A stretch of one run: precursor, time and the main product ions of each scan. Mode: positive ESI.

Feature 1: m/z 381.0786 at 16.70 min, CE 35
idx	Product m/z	RA
1	201.045	4
2	219.065	7
3	275.081	11
4	319.096	10
5	336.021	14
6	337.132	19
7	345.148	8
8	363.075	100

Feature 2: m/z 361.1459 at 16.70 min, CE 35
idx	Product m/z	RA
1	144.916	7
2	162.960	6
3	180.845	9
4	270.979	6
5	276.706	8
6	289.025	22
7	306.800	15
8	314.937	9
9	324.335	28
10	324.963	100
11	325.949	13
12	342.057	13
13	342.887	93
14	343.986	9

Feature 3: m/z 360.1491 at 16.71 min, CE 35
idx	Product m/z	RA
1	127.058	6
2	163.030	8
3	180.072	8
4	198.119	7
5	258.882	9
6	289.124	18
7	306.924	19
8	314.073	5
9	324.230	26
10	324.935	100
11	340.766	4
12	341.399	9
13	342.184	26
14	342.908	83

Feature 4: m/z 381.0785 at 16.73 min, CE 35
idx	Product m/z	RA
1	201.103	7
2	218.977	5
3	275.075	10
4	291.021	4
5	319.091	9
6	336.038	21
7	337.028	17
8	345.128	14
9	362.975	100

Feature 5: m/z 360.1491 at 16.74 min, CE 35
idx	Product m/z	RA
1	127.054	5
2	162.908	5
3	180.023	5
4	258.878	4
5	276.836	6
6	288.841	20
7	306.252	4
8	306.880	11
9	314.316	8
10	324.378	15
11	325.031	100
12	341.652	14
13	342.789	74

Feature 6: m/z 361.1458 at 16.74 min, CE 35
idx	Product m/z	RA
1	145.034	6
2	162.848	5
3	181.106	6
4	199.132	8
5	271.124	5
6	289.024	21
7	306.866	13
8	314.995	12
9	324.254	31
10	324.907	100
11	325.930	9
12	342.372	32
13	342.993	71
14	344.087	8

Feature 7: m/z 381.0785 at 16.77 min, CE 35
idx	Product m/z	RA
1	200.998	5
2	275.091	13
3	291.140	5
4	319.108	10
5	336.033	11
6	337.010	24
7	345.056	9
8	363.009	100

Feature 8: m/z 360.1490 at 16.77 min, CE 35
idx	Product m/z	RA
1	126.966	5
2	198.142	4
3	259.300	4
4	277.032	5
5	289.237	11
6	306.335	4
7	307.055	8
8	313.965	7
9	324.814	100
10	341.682	18
11	342.926	72

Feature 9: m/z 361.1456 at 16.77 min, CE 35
idx	Product m/z	RA
1	127.052	4
2	163.007	5
3	199.155	6
4	280.047	6
5	288.866	15
6	306.906	10
7	315.015	16
8	324.820	100
9	325.864	15
10	342.829	75
11	343.836	8

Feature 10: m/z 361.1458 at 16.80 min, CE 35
idx	Product m/z	RA
1	163.027	7
2	181.013	6
3	199.062	5
4	276.779	6
5	289.047	18
6	306.883	12
7	315.066	16
8	324.015	4
9	324.852	100
10	326.035	9
11	342.820	72
12	343.875	9

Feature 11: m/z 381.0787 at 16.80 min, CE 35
idx	Product m/z	RA
1	201.020	8
2	219.035	6
3	275.072	14
4	319.130	13
5	336.033	39
6	336.993	18
7	345.026	14
8	363.169	100

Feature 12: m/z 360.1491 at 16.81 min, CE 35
idx	Product m/z	RA
1	126.961	8
2	162.962	5
3	198.087	7
4	258.899	9
5	288.956	17
6	295.020	6
7	295.865	5
8	306.995	13
9	314.151	6
10	324.252	19
11	324.958	100
12	341.385	12
13	342.164	12
14	342.776	74

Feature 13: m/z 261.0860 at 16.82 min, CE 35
idx	Product m/z	RA
1	130.977	100

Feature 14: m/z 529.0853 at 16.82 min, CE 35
idx	Product m/z	RA
1	277.016	31
2	306.902	29
3	308.961	8
4	336.966	12
5	351.170	8
6	369.104	23
7	396.417	11
8	397.073	100

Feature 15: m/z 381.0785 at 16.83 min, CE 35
idx	Product m/z	RA
1	201.090	7
2	219.135	6
3	275.091	9
4	318.989	12
5	335.986	22
6	337.072	15
7	345.034	10
8	362.987	100

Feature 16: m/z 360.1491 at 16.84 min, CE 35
idx	Product m/z	RA
1	127.055	10
2	163.116	4
3	180.079	5
4	198.031	7
5	258.975	4
6	289.052	17
7	295.198	5
8	306.368	5
9	307.036	13
10	314.090	11
11	315.998	7
12	324.311	19
13	325.017	100
14	343.117	63

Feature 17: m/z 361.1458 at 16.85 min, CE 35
idx	Product m/z	RA
1	144.987	8
2	163.125	5
3	181.051	5
4	199.129	5
5	259.131	5
6	280.321	6
7	288.969	21
8	306.828	19
9	315.194	26
10	324.300	24
11	324.975	100
12	325.953	12
13	342.818	95
14	343.921	7

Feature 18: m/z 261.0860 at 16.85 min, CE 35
idx	Product m/z	RA
1	130.959	100

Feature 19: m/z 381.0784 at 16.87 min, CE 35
idx	Product m/z	RA
1	201.106	7
2	219.152	8
3	275.055	11
4	319.193	10
5	336.029	24
6	337.144	16
7	345.111	9
8	362.961	100

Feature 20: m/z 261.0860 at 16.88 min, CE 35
idx	Product m/z	RA
1	130.964	100

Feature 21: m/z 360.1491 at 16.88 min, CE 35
idx	Product m/z	RA
1	198.024	6
2	258.715	4
3	276.696	6
4	289.068	16
5	307.156	8
6	313.998	15
7	315.899	5
8	324.173	8
9	324.854	100
10	341.348	14
11	342.389	29
12	343.131	44

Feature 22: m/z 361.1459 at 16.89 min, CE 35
idx	Product m/z	RA
1	145.008	5
2	162.817	7
3	180.952	8
4	276.708	5
5	280.206	5
6	288.925	16
7	306.753	13
8	315.016	33
9	323.922	9
10	324.843	100
11	325.958	10
12	341.838	6
13	342.859	95
14	343.807	9

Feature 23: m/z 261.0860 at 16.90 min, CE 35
idx	Product m/z	RA
1	130.986	100

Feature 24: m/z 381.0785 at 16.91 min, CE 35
idx	Product m/z	RA
1	201.083	9
2	219.071	9
3	275.106	10
4	291.090	4
5	319.042	13
6	336.042	20
7	336.986	11
8	344.984	10
9	363.048	100

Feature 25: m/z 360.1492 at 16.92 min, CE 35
idx	Product m/z	RA
1	127.013	7
2	144.963	5
3	162.896	4
4	198.019	8
5	276.726	7
6	288.977	16
7	295.050	7
8	295.999	7
9	307.019	13
10	314.154	10
11	315.983	8
12	324.089	9
13	324.935	100
14	342.801	76

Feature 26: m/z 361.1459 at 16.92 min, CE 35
idx	Product m/z	RA
1	181.050	6
2	198.966	6
3	258.967	6
4	280.224	8
5	288.963	22
6	295.986	6
7	306.686	15
8	315.051	40
9	324.204	19
10	324.902	100
11	325.964	10
12	342.226	18
13	342.935	85
14	344.002	10

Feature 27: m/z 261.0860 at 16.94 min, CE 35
idx	Product m/z	RA
1	130.974	100

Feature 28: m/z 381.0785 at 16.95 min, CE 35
idx	Product m/z	RA
1	201.075	10
2	219.007	7
3	246.997	4
4	274.971	8
5	319.100	14
6	335.249	8
7	336.030	37
8	337.077	22
9	345.130	10
10	362.983	100

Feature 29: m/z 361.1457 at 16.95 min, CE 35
idx	Product m/z	RA
1	162.900	9
2	199.048	6
3	259.021	6
4	280.201	10
5	288.809	18
6	306.918	13
7	315.112	63
8	317.065	5
9	324.261	28
10	324.985	100
11	326.073	12
12	342.188	19
13	342.949	75
14	343.953	9

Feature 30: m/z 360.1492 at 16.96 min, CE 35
idx	Product m/z	RA
1	127.043	9
2	162.866	8
3	180.128	9
4	198.105	9
5	258.833	9
6	276.793	7
7	289.098	25
8	295.044	13
9	306.915	10
10	314.042	17
11	316.044	9
12	324.134	17
13	325.011	100
14	342.823	88

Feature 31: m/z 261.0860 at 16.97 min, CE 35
idx	Product m/z	RA
1	130.955	100

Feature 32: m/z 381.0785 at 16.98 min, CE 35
idx	Product m/z	RA
1	201.116	11
2	219.085	8
3	275.004	8
4	291.141	4
5	319.079	13
6	335.260	5
7	336.084	26
8	337.091	19
9	345.086	11
10	362.932	100

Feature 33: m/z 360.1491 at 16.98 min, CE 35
idx	Product m/z	RA
1	145.102	5
2	180.111	4
3	198.080	4
4	288.073	5
5	288.976	16
6	295.224	10
7	296.291	5
8	306.346	6
9	306.969	8
10	314.094	21
11	316.122	11
12	324.293	12
13	324.918	100
14	342.900	79

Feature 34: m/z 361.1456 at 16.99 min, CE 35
idx	Product m/z	RA
1	126.998	5
2	145.003	6
3	162.918	6
4	181.047	11
5	276.826	7
6	280.243	7
7	288.892	19
8	306.862	15
9	315.090	80
10	324.002	12
11	324.908	100
12	326.021	11
13	342.356	25
14	343.023	71

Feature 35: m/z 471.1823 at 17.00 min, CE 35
idx	Product m/z	RA
1	262.811	18
2	279.155	10
3	290.982	12
4	323.081	13
5	339.084	17
6	339.873	21
7	341.171	100
8	398.855	11
9	425.146	37
10	427.808	13
11	435.293	12
12	441.423	12
13	452.550	17
14	453.258	83

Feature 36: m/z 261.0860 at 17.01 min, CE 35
idx	Product m/z	RA
1	130.953	100

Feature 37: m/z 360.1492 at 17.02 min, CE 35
idx	Product m/z	RA
1	126.984	6
2	163.037	7
3	180.113	5
4	258.889	10
5	276.857	8
6	288.979	13
7	294.984	11
8	306.120	4
9	306.927	8
10	314.113	15
11	316.200	9
12	324.239	15
13	324.892	100
14	342.998	78

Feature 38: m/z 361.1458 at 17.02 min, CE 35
idx	Product m/z	RA
1	127.093	7
2	162.915	9
3	180.900	7
4	280.127	11
5	289.058	15
6	301.023	8
7	306.753	17
8	315.192	71
9	324.233	25
10	324.969	100
11	326.024	9
12	342.013	14
13	342.901	88
14	343.936	13

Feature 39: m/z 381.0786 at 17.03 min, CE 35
idx	Product m/z	RA
1	200.950	12
2	219.027	9
3	275.168	8
4	277.085	4
5	319.069	15
6	335.998	22
7	337.046	19
8	344.935	14
9	362.961	100

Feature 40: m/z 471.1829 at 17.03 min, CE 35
idx	Product m/z	RA
1	262.848	9
2	291.226	9
3	295.190	14
4	305.128	11
5	337.130	13
6	338.924	33
7	341.198	100
8	381.285	15
9	406.308	11
10	407.237	6
11	411.456	8
12	424.981	10
13	453.091	40
14	453.766	7

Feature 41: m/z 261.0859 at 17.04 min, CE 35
idx	Product m/z	RA
1	130.976	100

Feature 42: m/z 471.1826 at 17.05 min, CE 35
idx	Product m/z	RA
1	262.810	36
2	295.063	15
3	332.077	9
4	336.946	15
5	338.850	76
6	341.137	100
7	359.173	10
8	409.142	8
9	410.103	11
10	425.348	26
11	426.176	8
12	435.303	13
13	441.173	7
14	453.021	69

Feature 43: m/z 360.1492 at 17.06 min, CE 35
idx	Product m/z	RA
1	162.821	7
2	180.068	6
3	276.852	9
4	289.081	23
5	295.282	14
6	296.060	10
7	307.024	13
8	313.996	16
9	316.069	12
10	324.276	21
11	324.935	100
12	341.187	12
13	341.912	11
14	342.825	85

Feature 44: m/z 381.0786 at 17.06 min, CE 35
idx	Product m/z	RA
1	200.969	11
2	219.118	9
3	275.130	9
4	290.828	6
5	319.054	14
6	335.985	47
7	336.981	18
8	345.040	11
9	363.045	100

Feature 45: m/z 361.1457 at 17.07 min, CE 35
idx	Product m/z	RA
1	127.071	5
2	199.119	7
3	280.197	8
4	289.080	17
5	301.128	8
6	307.014	9
7	315.059	88
8	324.133	17
9	324.964	100
10	326.184	7
11	342.091	7
12	342.888	76
13	343.941	6

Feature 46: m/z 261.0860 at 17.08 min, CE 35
idx	Product m/z	RA
1	130.973	100

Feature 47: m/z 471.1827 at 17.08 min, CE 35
idx	Product m/z	RA
1	262.174	12
2	263.092	44
3	307.049	11
4	315.109	10
5	337.367	34
6	338.924	39
7	341.116	100
8	341.898	13
9	379.171	22
10	405.680	21
11	411.045	15
12	425.180	33
13	435.228	31
14	453.126	37

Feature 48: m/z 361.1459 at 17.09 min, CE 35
idx	Product m/z	RA
1	127.074	6
2	163.011	8
3	180.992	6
4	199.132	6
5	280.130	7
6	288.849	22
7	301.056	6
8	307.077	9
9	315.082	98
10	324.299	21
11	324.943	98
12	326.012	10
13	342.876	100
14	344.051	10

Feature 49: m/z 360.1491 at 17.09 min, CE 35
idx	Product m/z	RA
1	162.874	7
2	180.078	8
3	258.917	7
4	289.031	12
5	294.870	11
6	295.842	11
7	306.983	13
8	314.063	16
9	315.982	12
10	324.269	20
11	325.014	100
12	341.418	15
13	342.114	12
14	342.936	63

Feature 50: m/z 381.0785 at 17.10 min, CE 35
idx	Product m/z	RA
1	201.160	15
2	207.191	5
3	219.092	12
4	275.076	10
5	277.045	4
6	283.112	5
7	290.197	6
8	319.021	10
9	334.808	11
10	336.018	14
11	337.067	19
12	345.147	11
13	362.982	100

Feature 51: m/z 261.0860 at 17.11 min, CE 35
idx	Product m/z	RA
1	130.984	100

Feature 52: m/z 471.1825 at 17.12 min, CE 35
idx	Product m/z	RA
1	244.966	15
2	262.775	21
3	293.154	18
4	309.121	41
5	337.057	37
6	339.045	59
7	341.150	72
8	354.910	24
9	367.333	28
10	399.075	16
11	411.022	17
12	424.979	22
13	435.298	17
14	453.155	100

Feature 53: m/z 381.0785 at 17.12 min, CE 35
idx	Product m/z	RA
1	200.977	19
2	219.161	15
3	247.026	5
4	275.039	9
5	290.950	6
6	319.007	11
7	336.260	11
8	337.078	16
9	345.050	16
10	362.416	9
11	363.017	100

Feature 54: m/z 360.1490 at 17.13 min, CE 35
idx	Product m/z	RA
1	145.051	6
2	180.032	6
3	198.051	10
4	288.961	29
5	295.141	13
6	296.019	12
7	306.958	17
8	314.161	22
9	316.133	11
10	324.793	100
11	340.676	6
12	341.706	26
13	342.357	6
14	343.019	75

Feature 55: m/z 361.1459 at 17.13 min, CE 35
idx	Product m/z	RA
1	127.066	5
2	163.039	6
3	181.035	6
4	276.742	8
5	280.157	6
6	289.134	18
7	301.031	7
8	315.053	100
9	323.852	5
10	324.817	85
11	325.885	11
12	342.358	19
13	342.976	61
14	343.927	8

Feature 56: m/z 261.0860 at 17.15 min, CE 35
idx	Product m/z	RA
1	130.967	100

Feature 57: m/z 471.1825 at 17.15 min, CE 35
idx	Product m/z	RA
1	149.141	15
2	262.931	48
3	279.156	20
4	295.102	26
5	313.258	26
6	336.962	30
7	338.997	71
8	341.219	100
9	381.716	13
10	383.310	14
11	411.146	14
12	425.023	50
13	435.509	20
14	453.092	69

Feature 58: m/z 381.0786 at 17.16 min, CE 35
idx	Product m/z	RA
1	201.050	22
2	219.064	12
3	251.080	7
4	275.067	9
5	319.163	15
6	335.032	8
7	335.992	7
8	337.161	17
9	344.917	12
10	362.299	17
11	363.153	100

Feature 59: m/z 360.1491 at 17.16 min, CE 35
idx	Product m/z	RA
1	198.143	9
2	258.803	12
3	276.745	7
4	289.110	15
5	294.852	10
6	296.120	13
7	307.027	17
8	314.118	21
9	315.917	15
10	324.274	16
11	325.057	100
12	341.670	20
13	342.345	8
14	342.965	60

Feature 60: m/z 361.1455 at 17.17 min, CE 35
idx	Product m/z	RA
1	199.035	5
2	276.695	7
3	280.295	8
4	288.927	14
5	299.271	5
6	301.109	7
7	307.031	7
8	315.168	100
9	323.898	5
10	324.893	79
11	326.063	9
12	342.136	9
13	342.952	59
14	344.093	7

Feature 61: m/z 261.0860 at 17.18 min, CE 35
idx	Product m/z	RA
1	130.968	100

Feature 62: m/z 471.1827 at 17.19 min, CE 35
idx	Product m/z	RA
1	201.200	11
2	253.206	10
3	258.833	18
4	263.021	33
5	295.216	18
6	309.349	10
7	339.033	64
8	341.107	100
9	381.334	11
10	390.329	23
11	396.296	24
12	425.153	92
13	452.965	13
14	453.707	13

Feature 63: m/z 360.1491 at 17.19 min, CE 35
idx	Product m/z	RA
1	127.045	4
2	198.022	7
3	258.882	13
4	277.000	5
5	289.004	21
6	294.978	13
7	296.070	15
8	314.124	20
9	316.107	12
10	323.959	7
11	324.915	100
12	342.745	63

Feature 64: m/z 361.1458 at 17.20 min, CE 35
idx	Product m/z	RA
1	144.971	5
2	199.198	6
3	280.248	8
4	288.864	14
5	301.127	8
6	307.038	9
7	315.046	100
8	316.857	4
9	324.291	22
10	325.001	75
11	342.848	75
12	343.997	6

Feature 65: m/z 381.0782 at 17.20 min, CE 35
idx	Product m/z	RA
1	201.038	16
2	219.118	19
3	247.134	5
4	275.093	11
5	319.045	17
6	335.149	7
7	336.121	6
8	337.209	13
9	345.130	12
10	362.449	16
11	363.124	100

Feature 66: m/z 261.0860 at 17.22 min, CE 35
idx	Product m/z	RA
1	130.939	100

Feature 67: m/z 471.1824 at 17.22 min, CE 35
idx	Product m/z	RA
1	148.916	13
2	183.000	13
3	245.127	17
4	262.907	45
5	269.154	12
6	294.922	25
7	336.986	26
8	339.149	30
9	341.062	100
10	354.307	16
11	409.245	19
12	425.127	34
13	453.096	82
14	461.983	21

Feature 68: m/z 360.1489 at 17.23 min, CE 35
idx	Product m/z	RA
1	180.166	9
2	198.149	8
3	258.824	17
4	259.842	6
5	289.114	23
6	294.129	7
7	295.003	19
8	295.950	17
9	306.766	14
10	314.162	27
11	316.014	21
12	324.252	33
13	325.052	100
14	342.825	87

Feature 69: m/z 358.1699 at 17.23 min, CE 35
idx	Product m/z	RA
1	114.924	9
2	208.909	18
3	258.170	12
4	258.846	28
5	276.738	4
6	294.956	100
7	312.019	8
8	317.073	7
9	339.735	13
10	340.688	89

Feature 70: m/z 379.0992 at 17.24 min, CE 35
idx	Product m/z	RA
1	180.875	9
2	247.170	19
3	273.059	14
4	289.072	29
5	306.933	9
6	315.069	19
7	317.009	25
8	333.334	4
9	335.288	5
10	343.145	12
11	361.075	100

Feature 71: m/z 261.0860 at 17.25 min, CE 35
idx	Product m/z	RA
1	130.946	100

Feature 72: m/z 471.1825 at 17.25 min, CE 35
idx	Product m/z	RA
1	247.144	16
2	258.976	23
3	262.814	62
4	291.168	13
5	295.023	40
6	323.291	29
7	338.997	96
8	341.136	79
9	379.040	16
10	405.141	16
11	417.139	19
12	425.077	100
13	443.704	28
14	453.312	39

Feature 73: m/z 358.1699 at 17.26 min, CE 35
idx	Product m/z	RA
1	127.036	6
2	162.901	6
3	180.118	6
4	198.079	5
5	258.802	10
6	272.048	6
7	288.869	22
8	306.891	10
9	314.008	28
10	316.001	14
11	324.273	22
12	325.013	100
13	341.331	30
14	343.139	39

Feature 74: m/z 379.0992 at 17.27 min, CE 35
idx	Product m/z	RA
1	181.188	7
2	247.209	16
3	271.096	6
4	273.100	22
5	289.086	29
6	306.842	16
7	314.076	6
8	315.097	5
9	317.106	33
10	323.061	7
11	333.281	10
12	343.290	6
13	360.280	15
14	361.055	100

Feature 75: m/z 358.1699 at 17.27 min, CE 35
idx	Product m/z	RA
1	115.057	9
2	162.884	5
3	208.828	12
4	258.076	5
5	258.757	31
6	294.894	100
7	312.232	7
8	314.359	4
9	339.925	25
10	340.699	69

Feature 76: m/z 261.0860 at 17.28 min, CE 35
idx	Product m/z	RA
1	130.975	100

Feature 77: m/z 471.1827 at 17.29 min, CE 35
idx	Product m/z	RA
1	262.754	41
2	275.286	15
3	283.287	16
4	292.914	15
5	327.029	14
6	338.999	96
7	341.064	100
8	381.276	21
9	417.410	18
10	424.975	25
11	435.522	11
12	452.269	15
13	453.128	29
14	453.856	13

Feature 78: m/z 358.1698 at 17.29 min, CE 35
idx	Product m/z	RA
1	162.963	6
2	198.014	10
3	258.740	13
4	289.143	17
5	294.853	17
6	296.019	18
7	306.883	11
8	314.106	27
9	316.015	15
10	324.187	22
11	324.987	100
12	341.344	21
13	342.021	14
14	342.835	68

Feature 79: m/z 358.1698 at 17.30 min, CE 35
idx	Product m/z	RA
1	114.945	12
2	150.059	4
3	162.896	4
4	208.800	18
5	258.264	14
6	258.981	24
7	295.079	100
8	312.145	5
9	313.995	6
10	339.279	9

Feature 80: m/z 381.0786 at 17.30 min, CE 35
idx	Product m/z	RA
1	201.015	26
2	207.198	11
3	219.036	22
4	247.126	10
5	250.999	7
6	275.078	9
7	291.182	7
8	319.112	15
9	334.971	6
10	336.007	26
11	337.062	17
12	345.004	13
13	362.136	15
14	363.015	100

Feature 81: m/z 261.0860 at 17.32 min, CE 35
idx	Product m/z	RA
1	130.992	100

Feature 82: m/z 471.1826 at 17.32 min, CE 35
idx	Product m/z	RA
1	262.895	51
2	293.107	40
3	294.847	27
4	339.104	72
5	340.338	17
6	341.043	88
7	343.379	18
8	351.139	17
9	363.042	18
10	367.027	14
11	425.095	100
12	426.862	24
13	452.748	89
14	453.460	21

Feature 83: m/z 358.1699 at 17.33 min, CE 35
idx	Product m/z	RA
1	180.132	11
2	258.718	14
3	259.825	7
4	289.153	13
5	294.790	22
6	296.030	18
7	306.843	15
8	314.094	28
9	315.948	19
10	324.213	8
11	324.991	100
12	341.197	25
13	342.091	25
14	342.944	71

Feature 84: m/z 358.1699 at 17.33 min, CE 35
idx	Product m/z	RA
1	115.006	6
2	208.899	12
3	258.764	37
4	294.262	7
5	295.098	100
6	311.922	4
7	339.722	12
8	340.717	80

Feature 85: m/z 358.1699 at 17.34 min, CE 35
idx	Product m/z	RA
1	280.164	6
2	289.005	13
3	300.942	9
4	306.981	6
5	315.036	100
6	324.131	8
7	324.914	56
8	325.823	11
9	342.185	9
10	342.925	43

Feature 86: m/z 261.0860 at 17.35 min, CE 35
idx	Product m/z	RA
1	130.963	100

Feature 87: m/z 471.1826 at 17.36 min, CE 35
idx	Product m/z	RA
1	177.182	8
2	258.716	16
3	263.179	32
4	269.323	11
5	323.313	23
6	338.795	100
7	340.191	45
8	341.180	74
9	389.381	13
10	405.698	10
11	407.196	13
12	425.300	46
13	435.287	9
14	453.238	61

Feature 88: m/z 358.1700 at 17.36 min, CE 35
idx	Product m/z	RA
1	115.011	6
2	208.912	14
3	258.231	13
4	259.045	25
5	294.901	100
6	340.700	63

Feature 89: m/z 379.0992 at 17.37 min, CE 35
idx	Product m/z	RA
1	181.076	17
2	247.132	17
3	272.093	7
4	273.004	18
5	289.088	33
6	307.117	13
7	315.083	12
8	316.316	13
9	317.115	37
10	318.999	9
11	332.893	14
12	334.182	8
13	360.059	50
14	361.146	100

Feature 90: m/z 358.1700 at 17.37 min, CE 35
idx	Product m/z	RA
1	114.967	14
2	151.006	6
3	162.893	5
4	208.796	16
5	258.017	9
6	258.888	49
7	295.035	100
8	296.142	16
9	313.152	14
10	314.893	11
11	331.081	6
12	339.856	13
13	341.387	14
14	342.139	5

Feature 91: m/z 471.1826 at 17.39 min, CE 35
idx	Product m/z	RA
1	259.062	23
2	261.799	14
3	262.971	53
4	295.104	28
5	318.903	15
6	338.909	100
7	341.025	61
8	355.188	15
9	374.736	16
10	379.259	13
11	406.373	11
12	409.412	12
13	424.993	55
14	453.122	36

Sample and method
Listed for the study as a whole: Petroselinum crispum, blank sample
Mass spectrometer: LTQ-FT (Thermo Fisher Scientific)
Sample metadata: tissue: root; organism: Petroselinum crispum; cultivar: Paramount; treatment: cultivation shelf grown, 15N labeled
Dataset: LC-MS analysis of parsley
Accession: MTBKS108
